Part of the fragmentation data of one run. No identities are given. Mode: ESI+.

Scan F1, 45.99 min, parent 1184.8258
265.2648 ... 41
309.3719 ... 65
353.4359 ... 56
357.3363 ... 79
397.3710 ... 50
441.3445 ... 47
969.8210 ... 44
1147.6958 ... 49
1164.8306 ... 87
1167.6783 ... 999
1168.8005 ... 499
1169.8511 ... 116
1181.9399 ... 85
1183.1450 ... 84

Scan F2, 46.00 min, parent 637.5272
221.2419 ... 71
273.8151 ... 113
295.7047 ... 67
356.0264 ... 131
377.8262 ... 85
385.3957 ... 64
400.0048 ... 98
421.8259 ... 66
503.1282 ... 495
585.2427 ... 124
607.2822 ... 103
620.5583 ... 61
628.9422 ... 999
629.6769 ... 480

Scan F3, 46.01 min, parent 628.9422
177.1008 ... 104
221.1474 ... 189
229.7468 ... 195
251.7204 ... 196
273.7323 ... 216
295.6848 ... 115
356.0992 ... 211
377.7233 ... 177
385.4285 ... 157
458.8891 ... 124
494.5681 ... 165
503.0533 ... 999
585.0771 ... 168
607.0485 ... 216

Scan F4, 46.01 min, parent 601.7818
363.9881 ... 37
407.6667 ... 49
481.0598 ... 177
482.0399 ... 35
584.7045 ... 34
591.1321 ... 53
592.0950 ... 55
593.1707 ... 999
594.1594 ... 112

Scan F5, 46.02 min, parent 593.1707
133.1077 ... 174
177.1230 ... 196
221.1244 ... 283
251.7426 ... 301
273.7192 ... 198
317.7583 ... 168
341.9251 ... 371
357.3906 ... 291
363.9444 ... 324
472.4217 ... 246
480.7593 ... 999
481.4728 ... 426
549.0203 ... 229
571.0662 ... 217

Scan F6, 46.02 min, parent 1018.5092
925.6873 ... 297
927.0030 ... 56
983.4844 ... 46
988.6796 ... 999
989.4895 ... 362
998.8283 ... 44
999.6902 ... 49
1000.7509 ... 52
1001.7867 ... 42
1016.0156 ... 112
1016.8935 ... 68

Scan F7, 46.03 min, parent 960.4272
235.0742 ... 69
621.4570 ... 38
939.9869 ... 438
940.7847 ... 999
941.6968 ... 507
942.6714 ... 76

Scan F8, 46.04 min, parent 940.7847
216.9536 ... 317
235.0140 ... 749
408.6723 ... 162
435.4317 ... 254
436.4252 ... 425
506.5183 ... 166
571.3620 ... 999
572.3316 ... 407
589.5377 ... 367
590.5801 ... 195
641.7433 ... 498
642.4578 ... 269
660.2469 ... 292
922.9346 ... 211

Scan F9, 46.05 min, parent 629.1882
177.1453 ... 148
221.1524 ... 239
309.2585 ... 120
333.8113 ... 135
355.9665 ... 333
378.0449 ... 221
385.3620 ... 160
399.8735 ... 89
421.7162 ... 92
494.2953 ... 105
503.2046 ... 999
585.2023 ... 268
606.7418 ... 255
608.6038 ... 98

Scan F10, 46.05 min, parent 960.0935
217.0521 ... 30
235.0523 ... 118
245.2992 ... 33
939.6904 ... 961
940.7378 ... 999
941.7910 ... 433
942.7598 ... 44

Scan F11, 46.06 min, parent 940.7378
217.0225 ... 133
235.1158 ... 624
389.4769 ... 124
407.4622 ... 197
435.5354 ... 363
505.5587 ... 115
515.3663 ... 184
571.4022 ... 999
572.4797 ... 291
585.4274 ... 123
589.4431 ... 323
641.5562 ... 536
642.4167 ... 158
659.2794 ... 167

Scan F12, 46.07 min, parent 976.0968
349.2205 ... 752
627.2770 ... 584
629.3948 ... 234
697.4196 ... 233
699.3914 ... 723
716.8961 ... 278
717.8090 ... 144
941.8328 ... 162
955.7424 ... 383
956.6860 ... 222
957.8825 ... 999
958.8396 ... 487
959.9263 ... 150
973.7111 ... 515

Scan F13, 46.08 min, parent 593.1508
221.2743 ... 197
251.8069 ... 267
265.3341 ... 115
273.7625 ... 174
313.3309 ... 108
319.9396 ... 223
341.8625 ... 237
357.3069 ... 163
363.8614 ... 262
385.9627 ... 151
472.4984 ... 316
480.9994 ... 999
548.9481 ... 115
571.1218 ... 154

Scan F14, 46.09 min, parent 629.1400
221.1828 ... 307
229.7578 ... 222
251.8222 ... 209
273.7144 ... 285
341.3706 ... 180
355.7927 ... 392
377.8654 ... 271
385.3747 ... 195
399.8864 ... 185
494.2687 ... 210
502.8465 ... 999
503.5060 ... 344
584.9545 ... 250
606.9334 ... 273

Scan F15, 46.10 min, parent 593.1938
221.1594 ... 188
265.2039 ... 122
273.7755 ... 272
313.2951 ... 189
319.8004 ... 184
341.7475 ... 326
357.2830 ... 103
363.9101 ... 276
385.7872 ... 149
458.9839 ... 151
472.5390 ... 188
480.9355 ... 999
549.0439 ... 152
570.8958 ... 118

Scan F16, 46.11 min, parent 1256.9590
309.2041 ... 38
341.2857 ... 40
353.2825 ... 44
385.3476 ... 75
397.3151 ... 42
485.4496 ... 37
529.3744 ... 38
617.3694 ... 39
661.5191 ... 47
705.4960 ... 49
1195.7036 ... 43
1239.2036 ... 103
1239.8763 ... 999
1240.9308 ... 533

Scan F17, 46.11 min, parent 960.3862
235.0232 ... 92
621.4083 ... 40
939.7674 ... 475
940.8193 ... 999
941.7410 ... 528
942.8147 ... 94
943.5743 ... 37

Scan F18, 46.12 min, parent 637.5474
221.1877 ... 62
251.8442 ... 55
273.8206 ... 64
355.9375 ... 85
377.9876 ... 87
385.2994 ... 52
399.9904 ... 87
502.9511 ... 226
503.5872 ... 149
585.2221 ... 66
620.7019 ... 47
628.4830 ... 60
629.1630 ... 999
630.1750 ... 80

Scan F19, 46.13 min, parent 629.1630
177.1640 ... 145
199.2170 ... 76
221.2102 ... 143
251.7908 ... 133
265.3072 ... 86
295.6796 ... 112
355.8464 ... 195
377.8808 ... 186
385.3114 ... 135
399.8340 ... 162
503.0163 ... 999
504.0402 ... 82
584.9973 ... 112
606.9898 ... 190

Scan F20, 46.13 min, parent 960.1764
235.1220 ... 109
939.6199 ... 999
940.6999 ... 963
941.7271 ... 391
942.7752 ... 52
943.6840 ... 40

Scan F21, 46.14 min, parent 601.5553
251.7788 ... 36
385.8988 ... 32
406.3676 ... 130
481.0340 ... 199
482.0909 ... 36
549.2544 ... 34
582.7465 ... 41
583.6939 ... 37
584.7946 ... 58
591.1771 ... 133
592.1724 ... 85
593.2432 ... 999

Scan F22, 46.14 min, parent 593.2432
177.1550 ... 162
221.1960 ... 187
251.7140 ... 196
273.7313 ... 192
295.9916 ... 100
341.9696 ... 321
357.3089 ... 170
364.0311 ... 191
385.8649 ... 142
458.7377 ... 109
472.4859 ... 197
481.0571 ... 999
548.9219 ... 165
571.1816 ... 222

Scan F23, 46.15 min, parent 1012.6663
798.7313 ... 260
926.1203 ... 422
942.9996 ... 273
950.4053 ... 389
951.3584 ... 266
967.8828 ... 392
975.0635 ... 368
983.2870 ... 999
992.6440 ... 719
993.8177 ... 677
994.9338 ... 246
995.9355 ... 352
1009.9053 ... 248
1010.7808 ... 480

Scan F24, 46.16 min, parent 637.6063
177.1698 ... 45
229.8635 ... 41
295.8378 ... 59
341.3340 ... 42
355.7974 ... 45
377.8969 ... 71
385.2558 ... 45
399.7234 ... 46
502.8765 ... 185
503.6056 ... 138
585.3403 ... 83
620.2692 ... 44
629.1801 ... 999
630.1912 ... 57

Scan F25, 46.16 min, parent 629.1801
177.2266 ... 150
229.7435 ... 141
251.7675 ... 203
265.2313 ... 123
341.3460 ... 149
355.8032 ... 294
377.7260 ... 153
385.3492 ... 156
400.0001 ... 151
494.5253 ... 161
502.8488 ... 999
503.5802 ... 346
585.0429 ... 198
607.0783 ... 226

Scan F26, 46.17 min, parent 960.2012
235.1077 ... 117
245.2599 ... 36
939.7180 ... 917
940.8057 ... 999
941.7816 ... 442
942.7783 ... 106
957.8027 ... 39

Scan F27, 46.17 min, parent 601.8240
363.9123 ... 46
385.9868 ... 37
406.3619 ... 146
407.4919 ... 47
480.9279 ... 123
549.2299 ... 33
582.7604 ... 39
583.6782 ... 40
584.5472 ... 41
591.1577 ... 135
592.2076 ... 102
593.1497 ... 999
594.1682 ... 94

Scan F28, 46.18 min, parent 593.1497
221.1101 ... 228
229.7509 ... 279
251.7558 ... 313
265.2955 ... 217
273.8736 ... 221
341.7844 ... 342
363.7517 ... 323
408.1658 ... 248
459.0461 ... 314
472.5550 ... 320
480.8188 ... 999
481.4940 ... 393
549.2056 ... 251
582.4163 ... 210

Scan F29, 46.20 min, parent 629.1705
177.0973 ... 113
221.1572 ... 193
273.7444 ... 189
334.0177 ... 185
341.2626 ... 109
355.7612 ... 324
378.0866 ... 214
385.2356 ... 221
399.6808 ... 131
421.8946 ... 121
494.4801 ... 149
503.0258 ... 999
584.9622 ... 183
607.1756 ... 194

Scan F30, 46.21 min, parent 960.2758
235.0859 ... 100
245.2729 ... 47
939.6826 ... 738
940.7529 ... 999
941.8182 ... 583
942.8019 ... 64
957.9111 ... 37

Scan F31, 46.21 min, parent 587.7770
273.8194 ... 39
349.9707 ... 62
372.0175 ... 71
481.0991 ... 186
481.9305 ... 46
535.1265 ... 72
541.1323 ... 68
551.4079 ... 34
557.2694 ... 38
569.3791 ... 73
570.2869 ... 65
571.4199 ... 34
578.8885 ... 999
579.6378 ... 565

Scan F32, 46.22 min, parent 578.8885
133.1451 ... 123
207.8135 ... 118
221.2062 ... 145
251.7863 ... 116
265.0989 ... 99
285.3205 ... 98
305.7374 ... 126
327.7134 ... 195
349.8808 ... 291
472.5330 ... 176
480.9911 ... 999
482.2081 ... 104
535.0348 ... 153
556.9498 ... 150

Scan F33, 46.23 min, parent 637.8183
221.1543 ... 66
229.7719 ... 58
251.8296 ... 82
355.9725 ... 96
385.4364 ... 59
399.8610 ... 81
494.6009 ... 57
503.1225 ... 515
504.1304 ... 64
584.9779 ... 61
607.2429 ... 99
628.2939 ... 145
628.9569 ... 999
629.6763 ... 574

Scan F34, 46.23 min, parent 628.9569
177.1214 ... 134
221.2616 ... 202
251.7341 ... 270
333.8592 ... 136
355.7266 ... 170
377.8087 ... 232
385.3408 ... 163
400.0532 ... 100
443.6870 ... 110
494.4228 ... 133
503.0148 ... 999
585.0052 ... 109
585.7319 ... 113
607.0870 ... 170

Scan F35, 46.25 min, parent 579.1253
133.1459 ... 190
177.1929 ... 175
207.8699 ... 144
221.2066 ... 159
251.7452 ... 363
295.7114 ... 229
305.8706 ... 266
327.8528 ... 339
349.7184 ... 286
372.0215 ... 293
472.3930 ... 337
480.8600 ... 999
481.7949 ... 246
534.9021 ... 168

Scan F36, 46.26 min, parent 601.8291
235.0774 ... 61
364.1066 ... 63
406.4953 ... 294
481.1049 ... 231
482.1089 ... 51
571.1257 ... 68
582.3316 ... 72
583.2116 ... 91
584.2023 ... 91
585.3361 ... 64
591.2477 ... 368
592.4243 ... 287
593.0493 ... 999
593.6518 ... 710

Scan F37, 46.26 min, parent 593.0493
177.0695 ... 298
221.1638 ... 303
317.8214 ... 200
319.9041 ... 195
341.8564 ... 600
357.2073 ... 182
363.7594 ... 278
386.1023 ... 225
459.0475 ... 429
472.3435 ... 466
480.8309 ... 999
481.4813 ... 646
571.1107 ... 182
582.2679 ... 230

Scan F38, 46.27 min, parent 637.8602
221.2036 ... 32
251.8922 ... 48
273.8149 ... 46
295.7053 ... 47
377.9294 ... 50
385.3030 ... 34
399.7729 ... 51
502.8758 ... 166
585.1924 ... 64
606.8452 ... 33
620.6922 ... 35
628.1949 ... 106
629.2126 ... 999
630.1945 ... 65

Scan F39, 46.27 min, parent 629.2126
221.1573 ... 232
229.8410 ... 321
251.7379 ... 312
265.2650 ... 208
273.7901 ... 278
341.3108 ... 230
355.8414 ... 515
377.9792 ... 280
385.2734 ... 194
399.6902 ... 241
494.3801 ... 308
502.8265 ... 999
503.4701 ... 404
585.2463 ... 300

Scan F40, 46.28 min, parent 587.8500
273.7109 ... 33
295.7983 ... 41
327.9544 ... 63
329.2682 ... 31
349.9828 ... 55
371.7174 ... 40
393.9322 ... 53
481.0995 ... 185
482.0397 ... 44
535.1972 ... 44
557.2618 ... 43
570.4300 ... 42
578.9255 ... 999
579.6314 ... 578

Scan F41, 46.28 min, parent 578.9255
132.9931 ... 107
177.2005 ... 123
221.1385 ... 172
265.1969 ... 96
285.3168 ... 139
305.8074 ... 133
327.9049 ... 223
329.3114 ... 128
349.8831 ... 235
371.8306 ... 102
472.3492 ... 177
481.0524 ... 999
534.9221 ... 109
556.9886 ... 134

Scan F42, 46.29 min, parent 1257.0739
309.2692 ... 48
341.3888 ... 61
353.3033 ... 42
385.3342 ... 44
397.2897 ... 36
485.4328 ... 53
529.4842 ... 41
705.4074 ... 39
987.6194 ... 52
1195.5310 ... 43
1237.8085 ... 121
1238.9095 ... 82
1239.7657 ... 999
1240.7903 ... 569

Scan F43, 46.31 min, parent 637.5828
251.8151 ... 74
273.8255 ... 64
317.7217 ... 53
356.0078 ... 111
378.0630 ... 77
385.3205 ... 49
399.7434 ... 62
502.8857 ... 254
503.5450 ... 204
585.7106 ... 55
607.2303 ... 74
620.3013 ... 52
628.8243 ... 999
629.5903 ... 271

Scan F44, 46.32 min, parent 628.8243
221.1743 ... 127
229.7936 ... 254
251.7586 ... 138
265.1856 ... 95
295.6930 ... 75
333.7616 ... 72
341.4206 ... 116
355.7714 ... 357
385.3027 ... 136
421.8397 ... 87
494.3390 ... 161
503.0884 ... 999
585.1740 ... 146
606.9399 ... 171

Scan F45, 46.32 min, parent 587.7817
273.8802 ... 46
327.8026 ... 37
349.7573 ... 33
371.9986 ... 45
393.7987 ... 34
481.1796 ... 224
535.1655 ... 51
541.0847 ... 32
557.1841 ... 42
569.5382 ... 32
570.6598 ... 35
578.9828 ... 999
579.6674 ... 372

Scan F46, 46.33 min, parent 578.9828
133.1615 ... 153
221.2648 ... 238
229.7883 ... 231
305.8627 ... 201
327.6940 ... 239
329.2585 ... 146
349.8587 ... 343
371.8407 ... 204
393.6950 ... 149
472.4477 ... 306
480.8305 ... 999
481.4478 ... 343
534.9146 ... 169
557.1367 ... 406

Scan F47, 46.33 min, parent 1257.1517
265.1503 ... 45
341.3779 ... 34
353.3318 ... 56
397.3611 ... 41
485.3358 ... 48
529.4111 ... 49
617.5925 ... 39
661.5121 ... 37
705.5218 ... 45
1196.0354 ... 41
1237.8208 ... 208
1239.0046 ... 163
1239.8887 ... 999
1240.9335 ... 445

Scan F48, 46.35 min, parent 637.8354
221.1595 ... 63
251.8337 ... 63
273.8328 ... 112
295.6765 ... 56
356.0533 ... 110
377.7970 ... 83
399.9261 ... 82
503.0601 ... 412
504.0468 ... 93
607.2817 ... 90
620.1940 ... 70
628.2455 ... 539
628.9994 ... 999
629.6749 ... 576

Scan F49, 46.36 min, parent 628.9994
177.2101 ... 115
221.1980 ... 211
251.8517 ... 237
295.7369 ... 120
309.2177 ... 109
333.7842 ... 107
355.9703 ... 182
377.7807 ... 172
385.2977 ... 101
494.3318 ... 159
503.0364 ... 999
584.1584 ... 87
585.1826 ... 137
607.0391 ... 104

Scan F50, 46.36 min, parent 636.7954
229.8220 ... 105
265.2606 ... 90
273.9123 ... 151
356.0508 ... 162
378.0500 ... 148
385.2305 ... 137
399.9934 ... 122
494.5258 ... 98
503.1031 ... 842
584.8762 ... 167
607.2437 ... 144
620.9540 ... 111
628.2130 ... 607
629.1237 ... 999

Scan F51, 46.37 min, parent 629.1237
177.0959 ... 173
221.2320 ... 153
251.7626 ... 382
273.7280 ... 121
333.8506 ... 117
355.7007 ... 104
378.0334 ... 114
385.2817 ... 102
494.4612 ... 247
502.8366 ... 999
503.5734 ... 305
584.0828 ... 151
585.2490 ... 216
605.8312 ... 179

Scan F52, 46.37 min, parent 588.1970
349.9798 ... 38
481.0853 ... 123
557.2536 ... 31
578.6138 ... 34
579.2200 ... 999
580.1951 ... 106

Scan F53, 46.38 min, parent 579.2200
221.2486 ... 233
229.7559 ... 206
251.7545 ... 165
273.7886 ... 187
327.8585 ... 328
329.2054 ... 167
349.7411 ... 241
371.7565 ... 152
393.9370 ... 158
472.5088 ... 232
480.9542 ... 999
482.0193 ... 132
535.0804 ... 296
556.9474 ... 144

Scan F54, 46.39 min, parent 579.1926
221.2125 ... 247
265.1761 ... 136
285.3007 ... 130
295.7954 ... 102
305.8226 ... 147
327.8582 ... 340
329.3456 ... 119
349.9179 ... 295
371.7031 ... 119
472.2655 ... 173
481.0014 ... 999
481.8695 ... 103
535.0516 ... 205
557.0711 ... 194

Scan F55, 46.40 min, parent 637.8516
177.1968 ... 39
229.7831 ... 40
251.8189 ... 62
273.6997 ... 53
295.8651 ... 49
378.0544 ... 49
400.0143 ... 43
502.8300 ... 169
503.5694 ... 162
585.2474 ... 45
606.7718 ... 42
627.9955 ... 328
629.0905 ... 999
630.2128 ... 61

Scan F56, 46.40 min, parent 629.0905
221.2621 ... 246
229.7766 ... 240
273.8332 ... 240
295.9165 ... 127
353.2853 ... 128
355.7460 ... 163
376.9076 ... 143
377.7743 ... 162
458.9836 ... 137
494.3174 ... 258
502.8574 ... 999
584.2335 ... 170
585.1414 ... 299
606.9822 ... 159

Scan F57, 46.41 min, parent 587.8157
273.8557 ... 47
295.7293 ... 31
327.7997 ... 34
329.3411 ... 33
349.7422 ... 37
371.7348 ... 39
393.7875 ... 51
481.1195 ... 256
482.0977 ... 53
535.0995 ... 45
557.1672 ... 45
570.3867 ... 58
578.9592 ... 999
579.6402 ... 595

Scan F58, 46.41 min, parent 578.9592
177.0715 ... 105
221.2075 ... 160
229.7448 ... 206
251.8525 ... 189
273.7038 ... 148
295.6773 ... 105
305.8622 ... 148
327.9048 ... 255
329.1971 ... 112
349.8893 ... 221
472.3642 ... 218
481.0648 ... 999
535.0115 ... 165
557.1377 ... 188

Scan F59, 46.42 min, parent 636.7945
221.2624 ... 124
229.8634 ... 82
355.7079 ... 87
377.9836 ... 131
385.4342 ... 74
399.9423 ... 104
422.0199 ... 83
494.6739 ... 72
502.8514 ... 518
503.5385 ... 398
585.2158 ... 123
607.1859 ... 131
628.1882 ... 999
629.1486 ... 661

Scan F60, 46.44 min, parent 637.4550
251.8154 ... 87
295.8404 ... 69
355.9765 ... 75
377.7678 ... 58
399.6951 ... 66
421.8766 ... 50
503.1653 ... 504
504.1240 ... 52
585.1779 ... 53
606.7520 ... 68
607.7374 ... 57
619.6099 ... 53
628.1689 ... 999
629.1838 ... 834

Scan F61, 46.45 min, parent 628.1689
133.1418 ... 112
177.0529 ... 112
199.2372 ... 129
221.1344 ... 187
229.8534 ... 196
273.7487 ... 142
339.3384 ... 106
354.8193 ... 110
355.7834 ... 124
376.9491 ... 129
398.6637 ... 115
494.3186 ... 167
503.0353 ... 999
585.0991 ... 102

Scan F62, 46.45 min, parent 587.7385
273.6963 ... 37
327.9139 ... 49
329.1710 ... 31
349.7429 ... 36
371.9549 ... 63
481.1068 ... 218
482.1162 ... 40
535.1906 ... 46
557.2147 ... 56
570.4186 ... 32
579.0184 ... 999
579.6466 ... 504

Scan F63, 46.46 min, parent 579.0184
221.2182 ... 117
229.7524 ... 169
243.2029 ... 69
265.2572 ... 86
273.7040 ... 123
305.7296 ... 128
327.7539 ... 204
329.2812 ... 136
349.7750 ... 121
371.8595 ... 123
472.2905 ... 141
481.0037 ... 999
534.8528 ... 74
557.2591 ... 157

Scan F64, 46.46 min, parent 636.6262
221.1849 ... 114
229.8212 ... 119
251.8513 ... 173
295.7117 ... 95
356.0440 ... 108
377.2448 ... 143
503.0850 ... 999
585.0363 ... 115
606.1201 ... 127
607.1641 ... 104
620.5436 ... 131
627.9915 ... 973
628.8110 ... 750
629.6591 ... 94

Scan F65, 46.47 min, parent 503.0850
133.1707 ... 108
177.2056 ... 107
221.1994 ... 260
229.7890 ... 224
251.7245 ... 199
265.2399 ... 122
273.7968 ... 356
295.7762 ... 110
309.2830 ... 98
353.1921 ... 98
450.3626 ... 114
458.7150 ... 124
481.0401 ... 92
494.5379 ... 999

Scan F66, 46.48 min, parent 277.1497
199.1376 ... 116
216.1928 ... 39
217.1387 ... 999
259.2278 ... 274

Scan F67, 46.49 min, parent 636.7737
221.2506 ... 76
251.7269 ... 93
295.7713 ... 86
356.0429 ... 86
377.0942 ... 72
399.0937 ... 59
400.0242 ... 67
503.1140 ... 524
503.9966 ... 72
584.1545 ... 67
585.1660 ... 61
606.8259 ... 70
628.2245 ... 999
629.1484 ... 324

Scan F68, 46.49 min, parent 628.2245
221.2616 ... 110
229.7486 ... 149
353.2691 ... 54
355.0256 ... 80
355.6917 ... 49
376.9026 ... 114
383.0309 ... 51
398.4341 ... 71
494.4489 ... 140
502.9562 ... 999
575.3727 ... 53
584.2410 ... 75
606.2871 ... 126
608.5093 ... 49

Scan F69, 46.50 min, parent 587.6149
273.7890 ... 39
295.7982 ... 46
350.0021 ... 52
371.8299 ... 31
393.9379 ... 43
481.1538 ... 260
482.1706 ... 39
534.9413 ... 37
535.7175 ... 36
557.1279 ... 59
570.2750 ... 42
579.0284 ... 999
579.6711 ... 467

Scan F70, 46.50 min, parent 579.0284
133.1502 ... 107
177.2007 ... 152
221.1898 ... 169
229.7977 ... 232
273.7512 ... 139
305.9504 ... 176
327.9011 ... 276
349.8310 ... 145
371.8179 ... 125
472.2871 ... 199
473.1535 ... 132
481.0247 ... 999
534.9815 ... 225
557.0497 ... 157

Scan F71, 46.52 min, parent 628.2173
133.1697 ... 87
177.2089 ... 123
221.1590 ... 177
229.7882 ... 246
265.3277 ... 75
273.7564 ... 200
295.8331 ... 95
339.2563 ... 86
494.2730 ... 154
503.0062 ... 999
503.9232 ... 85
584.1939 ... 130
605.8810 ... 117
606.8336 ... 94

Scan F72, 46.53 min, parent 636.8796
177.2187 ... 67
221.1078 ... 85
229.8565 ... 115
273.8373 ... 85
356.0616 ... 75
398.9812 ... 111
503.1166 ... 682
504.0946 ... 86
584.0390 ... 81
584.9600 ... 85
606.2682 ... 102
620.0462 ... 91
627.9909 ... 999
628.7310 ... 797

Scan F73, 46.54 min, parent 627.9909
177.2091 ... 81
221.1293 ... 174
251.8167 ... 79
295.6762 ... 112
332.8614 ... 58
354.9509 ... 100
376.7270 ... 60
398.7922 ... 185
420.9467 ... 87
494.5902 ... 170
503.1977 ... 999
583.9408 ... 66
584.9152 ... 64
606.1309 ... 153

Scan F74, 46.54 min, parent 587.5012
221.2328 ... 40
273.8456 ... 56
327.9205 ... 59
329.2985 ... 45
350.0117 ... 64
372.0257 ... 66
481.1169 ... 292
481.9214 ... 50
534.9975 ... 45
557.2631 ... 44
569.8564 ... 42
570.7066 ... 36
578.9261 ... 999
579.6531 ... 410

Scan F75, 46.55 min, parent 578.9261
177.2095 ... 108
221.2549 ... 190
251.7246 ... 136
273.7175 ... 134
305.8431 ... 142
317.9184 ... 85
327.8959 ... 300
349.7500 ... 177
371.6729 ... 78
472.3966 ... 233
481.0318 ... 999
534.8893 ... 106
535.5377 ... 120
557.0209 ... 174

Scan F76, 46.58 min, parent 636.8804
221.1244 ... 35
229.7466 ... 30
251.8405 ... 76
295.7495 ... 52
317.6750 ... 41
354.9339 ... 42
376.6808 ... 45
398.9361 ... 51
503.1154 ... 423
504.0418 ... 49
584.1921 ... 58
606.2832 ... 38
628.1861 ... 999
629.2335 ... 165

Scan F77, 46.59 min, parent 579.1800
221.2440 ... 201
243.2784 ... 126
251.7722 ... 264
285.2661 ... 104
295.7156 ... 125
305.7987 ... 116
327.7719 ... 230
329.3827 ... 119
349.8244 ... 182
393.8969 ... 93
472.2709 ... 178
481.0274 ... 999
534.8166 ... 99
557.0403 ... 159

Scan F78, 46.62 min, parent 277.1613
199.1629 ... 144
217.1125 ... 999
259.1736 ... 283

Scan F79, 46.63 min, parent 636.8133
251.8714 ... 91
295.8315 ... 101
317.7951 ... 69
339.3936 ... 60
354.9622 ... 72
376.9972 ... 59
398.9259 ... 58
503.1561 ... 495
504.1098 ... 81
583.9414 ... 62
584.7388 ... 73
606.2569 ... 88
627.9411 ... 999
628.7252 ... 564

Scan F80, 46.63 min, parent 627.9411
207.7940 ... 50
221.1440 ... 120
273.7235 ... 148
339.3605 ... 73
354.7714 ... 102
376.8729 ... 128
383.2401 ... 97
398.6708 ... 99
458.9424 ... 59
494.3880 ... 174
502.9796 ... 999
584.1639 ... 143
603.3906 ... 46
606.1556 ... 50

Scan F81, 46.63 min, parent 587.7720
295.7799 ... 31
328.0118 ... 51
349.9029 ... 60
371.9930 ... 46
394.0187 ... 36
481.1219 ... 223
482.0295 ... 45
535.6318 ... 31
541.1870 ... 43
557.2357 ... 41
569.8164 ... 36
570.6330 ... 47
579.0027 ... 999
579.6334 ... 465

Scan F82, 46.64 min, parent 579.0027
177.1271 ... 161
221.1927 ... 122
229.8436 ... 196
251.7142 ... 230
273.7242 ... 187
305.9115 ... 189
327.6842 ... 257
329.3748 ... 117
349.9454 ... 309
472.5180 ... 283
480.8580 ... 999
481.5410 ... 450
535.1974 ... 180
557.1971 ... 109

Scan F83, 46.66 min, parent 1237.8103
309.2812 ... 993
353.3953 ... 431
397.2520 ... 570
441.4285 ... 469
485.4445 ... 531
647.5501 ... 558
749.5915 ... 339
837.6509 ... 589
838.6951 ... 360
987.7429 ... 357
1061.6143 ... 542
1105.6897 ... 547
1194.0691 ... 999
1216.4397 ... 948

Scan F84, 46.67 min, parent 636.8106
177.1518 ... 51
221.1874 ... 63
229.7797 ... 64
273.8391 ... 64
376.7963 ... 60
383.3390 ... 58
398.9903 ... 84
503.1119 ... 487
504.1477 ... 77
584.5778 ... 61
606.3313 ... 82
620.1591 ... 53
627.9710 ... 999
628.7290 ... 645

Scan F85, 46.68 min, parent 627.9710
177.1657 ... 127
221.1980 ... 260
251.8086 ... 216
265.2729 ... 107
273.7831 ... 133
317.7553 ... 101
354.9226 ... 200
376.8719 ... 197
494.2683 ... 208
502.8438 ... 999
503.5017 ... 294
562.3975 ... 113
584.0699 ... 298
605.9941 ... 190

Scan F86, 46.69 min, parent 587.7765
327.9080 ... 36
349.8959 ... 38
481.0445 ... 144
482.0444 ... 35
535.3232 ... 31
541.1133 ... 41
569.5834 ... 48
570.7004 ... 42
578.4322 ... 32
579.1373 ... 999
580.1252 ... 127

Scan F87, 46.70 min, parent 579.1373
177.1881 ... 137
221.2415 ... 191
251.7626 ... 319
265.2977 ... 135
273.7551 ... 209
285.3228 ... 105
305.8947 ... 262
327.7841 ... 319
349.7738 ... 277
371.8993 ... 163
472.3546 ... 225
481.0544 ... 999
535.5383 ... 118
557.1979 ... 126

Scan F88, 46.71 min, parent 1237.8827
309.0805 ... 774
383.1556 ... 698
529.4870 ... 489
573.4396 ... 796
617.5115 ... 801
663.4833 ... 482
705.4150 ... 701
706.0986 ... 509
793.5297 ... 510
911.5522 ... 569
987.8533 ... 999
997.7133 ... 565
1061.9417 ... 481
1132.0785 ... 485

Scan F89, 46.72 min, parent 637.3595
177.1657 ... 39
221.1170 ... 38
229.8383 ... 38
295.8119 ... 47
339.3313 ... 45
377.0741 ... 55
503.0942 ... 338
504.0702 ... 52
584.7892 ... 41
606.2245 ... 45
619.1382 ... 45
628.0164 ... 999
628.6703 ... 539
629.6373 ... 49

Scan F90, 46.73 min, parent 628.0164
177.1496 ... 107
199.2486 ... 72
221.2250 ... 132
273.7396 ... 127
354.7888 ... 137
377.0101 ... 173
398.7309 ... 85
420.7243 ... 69
494.5468 ... 225
503.0704 ... 999
504.0561 ... 99
584.0074 ... 148
606.1263 ... 130
608.5582 ... 74

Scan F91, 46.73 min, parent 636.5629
177.1692 ... 47
229.7635 ... 44
273.8587 ... 74
295.8143 ... 46
339.3848 ... 67
376.9445 ... 74
398.7041 ... 48
502.8889 ... 274
503.6104 ... 213
583.9852 ... 56
584.6871 ... 72
606.1833 ... 73
628.2000 ... 999
629.1899 ... 77

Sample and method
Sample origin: Halococcoides cellulosivorans
Acquired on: LTQ XL
Study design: Intact polar lipids of halo(alkali)philic archaea from hypersaline lakes were profiled, one run per strain. The design is a survey of lipid composition across species, with no experimental treatment.
Material: archaeal biomass lipid extract
Setting: hypersaline lake isolate
Title: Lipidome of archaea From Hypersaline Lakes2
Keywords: amylolytic natronoarchaea, sulfur-respiring haloarchaea, hypersaline lakes, lipids, archaea
Repository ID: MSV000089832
